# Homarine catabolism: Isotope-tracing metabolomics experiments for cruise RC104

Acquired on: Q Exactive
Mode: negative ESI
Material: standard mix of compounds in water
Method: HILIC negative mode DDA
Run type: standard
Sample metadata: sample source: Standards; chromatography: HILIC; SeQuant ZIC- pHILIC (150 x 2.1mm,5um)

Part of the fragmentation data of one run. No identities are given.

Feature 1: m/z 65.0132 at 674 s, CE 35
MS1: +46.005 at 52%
64.0055/2, 64.9690/2, 65.0133/100

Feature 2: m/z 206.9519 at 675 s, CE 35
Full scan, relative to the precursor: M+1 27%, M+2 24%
56.0650/1, 61.9467/1, 74.9927/2, 79.0093/1, 126.9038/2, 130.9816/1, 132.9834/7, 206.9521/100

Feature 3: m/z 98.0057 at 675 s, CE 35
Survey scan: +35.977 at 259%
57.9745/18, 98.0059/100

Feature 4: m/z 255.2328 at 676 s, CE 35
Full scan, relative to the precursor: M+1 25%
74.9926/1, 172.9760/1, 207.9483/1, 220.7554/1, 228.9329/1, 228.9442/1, 229.9431/1, 241.9226/1, 250.9397/1, 255.2330/100

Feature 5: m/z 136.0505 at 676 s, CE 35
55.0615/26, 63.9613/39, 65.0134/28, 65.9975/37, 76.9902/28, 79.9562/49, 80.0368/27, 95.8870/28, 96.0319/58, 100.0155/23, 109.0397/52, 118.0402/68, 133.9843/35, 136.0509/100

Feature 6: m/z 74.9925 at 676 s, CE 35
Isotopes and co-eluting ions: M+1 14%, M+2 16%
74.9926/100

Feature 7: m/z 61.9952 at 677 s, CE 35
61.9872/100, 61.9952/24

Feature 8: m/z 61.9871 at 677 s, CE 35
61.9872/100, 61.9952/25

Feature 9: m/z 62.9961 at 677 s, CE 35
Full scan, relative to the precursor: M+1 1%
60.9919/1, 62.9962/100

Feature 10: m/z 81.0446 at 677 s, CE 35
60.9041/1, 64.0181/6, 65.0133/19, 78.0573/1, 81.0446/100

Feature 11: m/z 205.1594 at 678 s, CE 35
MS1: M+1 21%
189.1281/1, 205.1594/100

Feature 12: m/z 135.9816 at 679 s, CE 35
63.9613/10, 76.9903/8, 77.9644/6, 79.9562/8, 96.0318/11, 106.0399/8, 118.0401/12, 133.9846/6, 135.9818/100

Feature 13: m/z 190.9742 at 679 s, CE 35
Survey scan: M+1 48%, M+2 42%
74.9927/1, 90.9702/1, 124.0091/2, 132.9833/2, 134.9809/1, 150.9586/1, 164.9387/2, 190.9743/100

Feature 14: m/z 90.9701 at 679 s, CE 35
50.0025/4, 59.9661/2, 74.9896/19, 75.9610/1, 90.9702/100

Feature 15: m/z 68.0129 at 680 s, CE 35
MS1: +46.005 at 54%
50.0024/37, 53.9271/1, 56.9127/1, 65.9973/3, 68.0130/100

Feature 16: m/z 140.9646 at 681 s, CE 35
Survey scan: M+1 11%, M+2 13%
63.9613/5, 74.9926/100, 140.9648/2

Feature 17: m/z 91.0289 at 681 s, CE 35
50.0025/23, 59.9661/7, 64.0182/5, 74.9896/96, 75.9611/7, 91.0290/100

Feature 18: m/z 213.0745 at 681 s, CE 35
63.9613/9, 64.9691/21, 65.9685/2, 66.9649/1, 92.0494/3, 93.0528/3, 94.0368/1, 136.0429/2, 137.0464/2, 141.0007/3, 142.0043/5, 146.0968/1, 147.1001/7, 148.1123/1, 149.1157/12, 156.0117/1, 157.0154/2, 213.0783/100

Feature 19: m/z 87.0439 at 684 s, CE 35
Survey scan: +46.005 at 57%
84.0876/3, 84.0981/3, 87.0440/100

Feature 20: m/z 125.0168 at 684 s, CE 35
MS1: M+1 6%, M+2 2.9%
57.9745/7, 64.0181/2, 93.0446/1, 96.9980/2, 98.0058/100, 125.0169/31

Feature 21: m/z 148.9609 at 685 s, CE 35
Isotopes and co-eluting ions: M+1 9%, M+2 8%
65.9972/1, 74.9926/59, 75.9932/1, 84.9835/1, 87.8891/1, 90.9324/2, 90.9701/1, 106.0398/1, 133.8778/1, 144.8452/1, 148.9610/100

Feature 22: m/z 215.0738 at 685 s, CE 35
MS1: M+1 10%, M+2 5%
63.0256/1, 64.9691/1, 65.9571/11, 66.9649/21, 74.9927/1, 81.9521/1, 92.0495/2, 93.0526/4, 132.9833/2, 138.0386/3, 138.0475/1, 139.0419/2, 142.9964/3, 143.9998/5, 144.0082/4, 146.0968/1, 147.1000/9, 148.9611/8, 149.1156/15, 158.0072/2, 159.0109/3, 171.0194/1, 174.9406/2, 188.9526/1, 191.9754/1, 192.9510/1, 192.9715/1, 215.0738/100

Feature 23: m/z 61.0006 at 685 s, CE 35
60.9919/100

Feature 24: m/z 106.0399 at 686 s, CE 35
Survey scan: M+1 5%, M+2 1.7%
59.9953/2, 64.0181/11, 65.0133/14, 79.0289/1, 106.0399/100

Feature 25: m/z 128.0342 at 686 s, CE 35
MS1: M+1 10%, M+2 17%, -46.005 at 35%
53.9833/4, 58.8883/4, 69.9867/5, 70.0629/4, 75.0012/4, 79.9562/6, 87.8716/5, 90.8946/4, 128.0343/100

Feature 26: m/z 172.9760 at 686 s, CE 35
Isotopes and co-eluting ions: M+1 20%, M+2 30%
65.0133/4, 67.0290/3, 74.9926/44, 76.9688/3, 81.0445/2, 90.9702/11, 91.0289/5, 94.9793/2, 103.0362/1, 105.0446/3, 106.0397/2, 111.0804/2, 119.0238/4, 129.0549/3, 131.0353/2, 132.0558/9, 132.9834/92, 133.9840/3, 136.9291/2, 146.0352/5, 154.9466/100, 155.9456/1, 172.9762/80

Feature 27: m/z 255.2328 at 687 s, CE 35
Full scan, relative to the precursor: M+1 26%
74.9926/1, 207.9482/1, 226.2644/1, 255.2330/100

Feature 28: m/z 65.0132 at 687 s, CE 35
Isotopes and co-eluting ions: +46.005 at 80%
64.0055/2, 64.9690/1, 65.0133/100

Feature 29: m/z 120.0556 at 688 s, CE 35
61.9872/3, 65.0133/3, 75.1009/2, 79.0289/3, 93.0334/2, 105.0322/2, 120.0557/100

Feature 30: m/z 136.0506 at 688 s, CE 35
52.9888/15, 65.0132/24, 67.0290/25, 71.9024/18, 94.0398/28, 95.0238/20, 96.0315/36, 109.0398/26, 118.0400/44, 136.0504/100

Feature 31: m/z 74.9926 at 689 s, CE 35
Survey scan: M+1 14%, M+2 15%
74.9926/100

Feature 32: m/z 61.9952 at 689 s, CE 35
61.9872/100, 61.9952/24

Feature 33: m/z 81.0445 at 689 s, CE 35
64.0181/6, 65.0133/20, 81.0446/100

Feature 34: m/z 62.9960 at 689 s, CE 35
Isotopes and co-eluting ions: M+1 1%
60.9920/1, 62.9962/100

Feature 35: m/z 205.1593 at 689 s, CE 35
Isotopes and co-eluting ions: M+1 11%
189.1280/1, 205.1594/100

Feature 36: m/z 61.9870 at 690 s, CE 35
61.9872/100, 61.9952/24

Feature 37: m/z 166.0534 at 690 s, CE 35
74.9926/1, 79.9562/47, 80.9640/4, 81.0445/1, 82.0400/1, 90.0087/1, 122.0319/1, 124.0505/1, 138.9851/2, 150.0083/1, 166.0536/100

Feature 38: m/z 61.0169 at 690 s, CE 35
60.9919/100

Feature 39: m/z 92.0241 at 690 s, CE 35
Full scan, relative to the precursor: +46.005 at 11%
50.0025/9, 51.0057/3, 61.0716/2, 65.0133/100, 75.9890/5, 88.1124/3, 92.0242/63

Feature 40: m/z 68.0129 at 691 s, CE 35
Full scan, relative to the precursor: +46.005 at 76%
50.0024/30, 54.9218/1, 55.0519/1, 57.7560/1, 64.6809/2, 65.9973/2, 68.0130/100

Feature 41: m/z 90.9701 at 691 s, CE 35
50.0024/3, 59.9661/1, 64.0182/1, 74.9896/16, 75.9612/1, 87.1017/1, 90.9702/100

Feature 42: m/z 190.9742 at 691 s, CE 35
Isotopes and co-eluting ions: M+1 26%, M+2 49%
74.9926/1, 90.9701/1, 108.0556/1, 124.0090/1, 132.9833/2, 150.9585/1, 164.9387/2, 190.9743/100

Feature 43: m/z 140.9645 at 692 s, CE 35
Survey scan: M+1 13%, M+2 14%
63.9613/4, 74.9926/100, 75.9934/1, 76.9968/2, 79.9562/1, 140.9644/2

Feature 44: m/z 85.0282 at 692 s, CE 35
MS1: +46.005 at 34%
52.9594/11, 70.9742/10, 85.0283/100

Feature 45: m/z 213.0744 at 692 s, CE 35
63.9613/10, 64.9691/20, 65.9685/2, 66.9649/1, 92.0494/3, 93.0528/3, 136.0429/3, 137.0464/2, 141.0007/4, 142.0043/4, 146.0967/1, 147.1000/7, 148.1124/2, 149.1157/12, 156.0118/2, 157.0155/2, 213.0782/100

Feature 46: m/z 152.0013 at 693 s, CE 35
88.0393/100, 152.0015/5

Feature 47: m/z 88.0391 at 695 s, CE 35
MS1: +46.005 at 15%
69.4086/1, 70.2354/1, 70.2499/2, 73.3368/2, 73.4369/1, 88.0392/100

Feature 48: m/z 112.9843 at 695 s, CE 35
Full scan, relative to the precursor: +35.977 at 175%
65.9489/1, 68.9946/100, 112.9846/3

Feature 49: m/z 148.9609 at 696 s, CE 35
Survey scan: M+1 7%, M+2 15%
57.0629/1, 74.9926/61, 75.9933/1, 90.9323/2, 100.0503/1, 103.9810/1, 106.0398/3, 120.9872/1, 121.8681/1, 148.9610/100

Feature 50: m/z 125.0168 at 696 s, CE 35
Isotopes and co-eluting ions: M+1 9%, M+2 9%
51.9725/1, 57.9745/7, 58.0287/1, 65.9974/2, 71.9901/2, 87.0898/1, 96.9980/1, 98.0059/100, 117.1317/1, 125.0169/32

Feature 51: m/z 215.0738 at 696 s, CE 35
63.9613/1, 65.9571/12, 66.9649/22, 74.9926/2, 92.0494/3, 93.0528/3, 93.9761/1, 132.9833/2, 138.0385/3, 139.0421/2, 142.9965/3, 143.9997/5, 144.0081/4, 147.1000/8, 148.9610/10, 149.1156/14, 158.0076/2, 159.0112/3, 171.0193/1, 174.9401/3, 191.9754/1, 192.9510/2, 192.9720/1, 194.8190/1, 196.9243/1, 215.0737/100
